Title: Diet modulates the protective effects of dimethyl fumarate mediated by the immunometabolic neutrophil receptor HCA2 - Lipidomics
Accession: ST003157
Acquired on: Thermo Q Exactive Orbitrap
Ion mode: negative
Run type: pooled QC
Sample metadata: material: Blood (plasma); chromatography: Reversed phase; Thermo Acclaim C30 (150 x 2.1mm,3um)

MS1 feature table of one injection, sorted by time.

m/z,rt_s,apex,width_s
958.685,963,7.2e4,10
880.669,963,5.5e4,10
1039.614,963,4.6e4,15
1403.596,963,4.4e4,15
840.616,963,4.1e4,11
1243.576,963,4.1e4,15
606.585,963,3.9e4,14
1379.551,963,3.6e4,15
780.595,963,3.2e4,10
1270.592,963,2.7e4,16
1406.567,963,2.7e4,14
1117.630,964,3.0e5,14
1185.617,964,2.5e5,15
1253.603,964,1.8e5,14
1321.591,964,1.5e5,14
1389.578,964,1.4e5,15
1457.566,964,8.6e4,15
1525.555,964,7.5e4,14
652.591,964,6.6e4,11
1199.633,964,5.8e4,15
868.692,964,5.7e4,11
1469.372,964,5.5e4,8
971.626,964,5.2e4,15
1063.657,964,5.0e4,15
1131.644,964,4.9e4,15
1593.541,964,4.8e4,15
1267.619,964,4.7e4,15
830.677,964,4.6e4,10
1107.602,964,4.6e4,14
1335.609,964,4.1e4,16
1311.562,964,3.9e4,14
1175.588,964,3.8e4,15
1488.361,964,3.7e4,8
1490.359,964,3.5e4,8
1539.572,964,3.5e4,14
1066.630,964,3.4e4,12
896.679,964,3.4e4,22
998.644,964,3.3e4,12
946.695,964,3.2e4,13
1202.606,964,3.1e4,16
1134.618,964,3.1e4,15
945.692,964,2.8e4,12
930.656,964,2.8e4,14
1661.531,964,2.8e4,18
996.673,964,2.7e4,12
866.632,966,1.2e5,12
991.612,966,6.0e4,14
1127.586,966,5.6e4,12
1195.572,966,5.0e4,14
903.639,966,4.4e4,14
1059.598,966,3.9e4,15
1471.583,966,3.2e4,18
1568.289,966,2.7e4,6
1013.594,966,2.7e4,18
694.638,967,4.9e4,16
1263.560,967,3.7e4,12
862.670,967,3.6e4,14
1338.581,967,3.0e4,14
740.644,967,3.0e4,16
541.465,969,6.6e4,12
1331.547,969,3.1e4,14
928.684,969,2.9e4,17
668.623,973,5.9e4,13
876.617,974,3.0e4,12
808.627,976,1.5e5,10
731.565,976,3.8e4,9
832.651,977,2.9e5,9
910.665,977,2.7e5,10
859.664,977,2.4e5,7
978.653,977,8.0e4,10
886.704,977,3.8e4,10
856.694,977,3.7e4,9
1046.642,977,2.7e4,9
828.699,979,1.6e5,9
942.692,979,5.8e4,9
782.612,979,5.3e4,13
864.677,979,4.8e4,9
964.586,979,3.2e4,7
632.602,979,2.7e4,9
874.704,980,2.6e5,9
693.551,980,1.0e5,9
842.637,980,7.0e4,12
678.608,980,5.5e4,9
756.597,982,8.3e4,13
1010.845,982,2.7e4,30
922.697,986,5.3e4,20
704.431,989,5.5e4,21
650.366,989,3.0e4,50
806.612,990,7.2e4,13
723.600,990,3.5e4,9
923.700,992,3.3e4,18
1018.747,992,3.0e4,8
726.540,993,3.0e4,6
791.540,994,1.0e5,9
774.530,994,1.0e5,9
846.663,994,8.9e4,17
781.511,994,8.8e4,9
808.522,994,7.4e4,11
736.649,994,5.4e4,11
706.638,994,5.1e4,11
940.800,994,4.4e4,11
774.561,994,3.6e4,9
728.541,994,3.1e4,9
783.510,994,2.9e4,9
758.610,996,2.1e5,11
826.681,996,1.1e5,9
885.711,996,5.2e4,18
541.465,996,3.9e4,9
868.648,996,3.0e4,17
872.686,998,9.5e4,11
729.548,998,6.7e4,15
826.598,998,5.4e4,11
726.564,998,3.6e4,6
918.812,998,3.2e4,34
894.587,998,3.0e4,9
847.695,999,3.9e4,18
1543.385,1001,3.6e4,7
715.623,1002,1.3e5,9
896.678,1002,8.0e4,19
688.604,1004,1.7e5,12
755.494,1004,5.9e4,9
808.625,1007,1.1e5,11
676.397,1007,9.9e4,16
765.523,1007,8.7e4,11
472.834,1007,5.1e4,15
782.506,1007,4.3e4,11
748.512,1007,4.3e4,9
914.688,1007,3.7e4,15
876.613,1007,3.4e4,8
734.593,1007,3.0e4,9
622.825,1007,3.0e4,21
650.364,1007,2.9e4,16
1471.579,1008,1.8e5,17
1281.633,1008,1.1e5,16
917.652,1008,9.9e4,14
1349.621,1008,9.8e4,17
1607.555,1008,9.7e4,17
1485.597,1008,9.1e4,17
1053.627,1008,9.1e4,16
1257.586,1008,7.2e4,17
1284.606,1008,6.7e4,17
1553.586,1008,6.7e4,16
1012.657,1008,6.3e4,17
1080.644,1008,5.7e4,17
1946.332,1008,5.6e4,11
1461.550,1008,5.4e4,16
1216.618,1008,5.3e4,17
1742.372,1008,5.0e4,11
1420.579,1008,4.6e4,15
784.503,1008,4.0e4,10
1123.614,1008,3.8e4,14
859.762,1008,3.7e4,9
1427.563,1008,3.6e4,11
1155.614,1008,3.3e4,10
1259.588,1008,3.1e4,14
512.800,1008,2.8e4,23
1243.654,1008,2.7e4,11
1267.616,1011,3.7e5,16
1335.603,1011,2.9e5,16
1403.591,1011,2.6e5,16
1073.610,1011,1.0e5,13
873.712,1011,1.0e5,10
1077.672,1011,1.0e5,14
1145.659,1011,9.8e4,16
1213.646,1011,9.6e4,16
1209.586,1011,9.0e4,13
1417.608,1011,8.8e4,16
1121.614,1011,8.7e4,16
1540.569,1011,8.6e4,17
1009.685,1011,8.5e4,13
1189.601,1011,8.5e4,16
941.698,1011,8.0e4,16
1148.629,1011,6.6e4,17
1413.548,1011,6.3e4,11
944.671,1011,6.1e4,14
1393.564,1011,5.6e4,17
1674.385,1011,5.1e4,9
851.665,1011,4.7e4,14
1621.566,1011,4.7e4,17
1352.591,1011,4.7e4,16
744.629,1011,4.4e4,13
1810.359,1011,4.2e4,8
1529.538,1011,3.9e4,19
1690.561,1011,3.6e4,15
1299.552,1011,3.5e4,8
1878.345,1011,3.4e4,12
862.658,1011,3.3e4,24
903.720,1011,3.2e4,16
1488.567,1011,3.2e4,19
1164.957,1011,2.8e4,12
2151.295,1011,2.8e4,9
708.652,1012,1.4e5,13
1005.624,1012,1.2e5,11
1141.599,1012,9.9e4,13
985.640,1012,8.3e4,16
658.395,1012,7.7e4,16
648.366,1012,7.6e4,18
754.658,1012,7.4e4,14
1277.573,1012,7.1e4,11
1345.560,1012,6.5e4,13
1675.546,1012,6.4e4,14
888.671,1012,6.2e4,18
1325.576,1012,5.9e4,19
1481.537,1012,5.2e4,14
2014.319,1012,4.4e4,9
732.460,1012,4.3e4,12
1291.586,1012,3.9e4,15
1019.639,1012,3.7e4,9
1137.929,1012,3.7e4,12
1395.564,1012,3.5e4,15
1223.599,1012,3.3e4,10
1189.769,1012,3.1e4,23
650.610,1012,3.0e4,14
742.489,1012,2.8e4,19
700.442,1012,2.7e4,18
682.637,1013,1.6e5,12
686.426,1013,9.8e4,13
728.643,1013,8.3e4,10
876.682,1013,6.8e4,19
1027.605,1013,5.1e4,11
714.457,1013,4.9e4,15
1258.590,1013,4.4e4,14
678.395,1013,4.0e4,19
718.614,1013,3.6e4,8
1359.573,1013,3.3e4,11
1367.543,1013,3.2e4,10
509.496,1013,3.1e4,108
495.480,1013,2.8e4,74
1122.617,1014,4.8e4,17
1285.608,1014,3.9e4,17
1743.525,1014,3.7e4,19
1353.595,1014,3.5e4,15
1539.567,1016,1.3e5,17
1597.524,1016,3.2e4,15
1599.528,1016,2.9e4,8
1394.565,1017,4.3e4,16
938.631,1017,2.9e4,6
1757.543,1017,2.8e4,10
992.666,1018,1.4e5,9
870.705,1018,7.6e4,7
900.717,1018,7.2e4,9
784.624,1018,6.7e4,9
1060.651,1018,5.7e4,9
1104.868,1018,5.4e4,9
1128.640,1018,4.5e4,6
1114.573,1018,3.7e4,6
974.588,1018,3.0e4,8
914.650,1018,2.8e4,7
842.630,1018,2.8e4,16
692.622,1022,1.7e5,9
646.616,1022,1.2e5,9
682.594,1022,6.2e4,9
1006.678,1022,2.8e4,13
694.638,1023,2.5e5,9
648.632,1023,1.6e5,9
711.629,1023,1.1e5,7
938.691,1023,9.3e4,18
684.611,1023,8.4e4,9
709.613,1023,7.4e4,9
939.694,1028,4.9e4,19
1618.410,1030,4.0e4,7
670.596,1030,3.3e4,9
685.615,1032,1.1e5,10
658.595,1032,8.6e4,10
668.625,1033,2.5e5,9
622.618,1033,1.6e5,9
706.640,1033,4.5e4,9
660.633,1033,2.7e4,9
844.649,1035,4.3e4,18
745.618,1039,9.1e4,9
677.554,1042,3.3e5,10
729.639,1042,2.5e5,10
555.480,1042,1.5e5,9
914.691,1042,1.2e5,15
722.670,1042,3.9e4,14
780.637,1042,3.6e4,11
702.620,1044,3.4e5,10
984.747,1044,1.1e5,11
670.594,1046,3.7e5,11
1010.764,1046,6.1e4,15
779.540,1046,4.7e4,8
762.529,1046,4.1e4,8
798.520,1046,3.2e4,9
796.522,1046,3.1e4,9
769.511,1046,2.8e4,9
748.610,1046,2.7e4,8
738.666,1047,4.5e4,12
692.659,1047,3.0e4,11
664.629,1049,2.9e4,15
873.713,1052,2.2e5,15
942.704,1052,3.6e4,12
696.656,1053,4.8e4,13
870.710,1055,9.5e4,10
824.705,1055,3.2e4,9
1691.431,1058,3.2e4,8
960.751,1059,1.4e5,11
1028.737,1059,2.9e4,10
678.646,1061,3.6e4,9
986.764,1062,9.0e4,13
648.369,1064,1.1e5,29
658.398,1064,7.7e4,30
677.404,1064,5.4e4,29
687.432,1064,4.6e4,30
726.291,1066,1.0e5,12
716.262,1066,8.9e4,12
678.398,1066,5.3e4,27
744.788,1066,2.7e4,40
682.641,1069,2.5e5,9
636.635,1069,1.5e5,9
672.612,1069,9.1e4,9
982.801,1069,3.3e4,10
652.630,1069,2.7e4,8
699.631,1070,9.6e4,9
786.644,1070,3.4e4,16
736.687,1075,6.6e4,10
782.694,1075,4.0e4,10
772.666,1075,2.7e4,13
680.860,1077,6.0e4,314
716.637,1077,2.9e4,14
680.660,1078,7.6e4,13
726.666,1078,7.3e4,13
1767.444,1078,3.9e4,8
793.555,1080,1.5e5,8
783.526,1080,1.1e5,8
776.545,1080,8.9e4,11
812.535,1080,8.6e4,11
810.537,1080,7.7e4,9
762.625,1080,6.5e4,8
708.653,1080,6.4e4,9
738.664,1080,5.1e4,9
730.557,1080,4.9e4,9
874.693,1080,4.6e4,22
728.558,1080,3.8e4,11
1345.281,1080,3.6e4,5
942.814,1080,3.5e4,9
776.577,1080,3.1e4,9
771.665,1080,2.9e4,11
1334.244,1080,2.7e4,6
710.669,1083,8.4e4,14
756.676,1083,4.5e4,12
1004.772,1083,4.1e4,11
746.647,1085,2.7e4,12
884.724,1086,2.8e4,10
887.728,1091,2.8e4,17
916.708,1096,4.4e4,19
1108.898,1096,3.1e4,58
1012.780,1097,1.2e5,11
1080.767,1097,2.7e4,11
696.655,1103,3.8e5,10
650.649,1103,1.9e5,10
713.646,1103,1.3e5,10
686.626,1103,1.3e5,10
868.745,1103,3.3e4,7
1038.794,1103,3.2e4,15
862.615,1106,3.7e4,10
733.619,1106,2.8e4,7
694.675,1109,6.4e4,15
740.682,1109,5.8e4,15
724.687,1112,5.3e4,13
766.698,1112,2.9e4,16
708.656,1113,2.1e5,10
988.780,1113,2.1e5,11
662.650,1113,1.1e5,10
725.646,1113,7.6e4,10
698.627,1113,7.4e4,10
1056.768,1113,4.7e4,10
692.660,1113,2.8e4,11
1124.757,1113,2.7e4,15
1014.793,1115,6.3e4,16
666.844,1121,9.3e4,296
734.832,1121,7.3e4,245
802.820,1121,5.7e4,249
816.835,1121,5.1e4,188
870.808,1121,4.8e4,112
884.824,1121,4.3e4,105
649.372,1121,4.0e4,22
938.798,1121,3.4e4,41
1006.785,1121,3.2e4,15
952.812,1122,3.5e4,28
537.528,1122,3.2e4,105
964.780,1122,3.1e4,21
748.847,1124,5.4e4,288
945.679,1124,3.1e4,7
991.798,1125,2.7e4,31
680.661,1132,3.7e4,10
710.672,1132,3.7e4,12
505.502,1136,3.3e4,10
754.698,1136,3.2e4,14
959.756,1136,2.9e4,9
708.692,1136,2.8e4,15
738.703,1139,9.6e4,12
784.709,1139,5.1e4,12
774.680,1139,2.9e4,10
722.672,1143,5.9e4,10
676.666,1143,2.7e4,10
731.603,1145,5.7e4,8
1040.811,1145,4.4e4,12
1012.731,1151,4.6e4,10
1192.993,1154,3.9e4,32
1164.961,1154,3.9e4,45
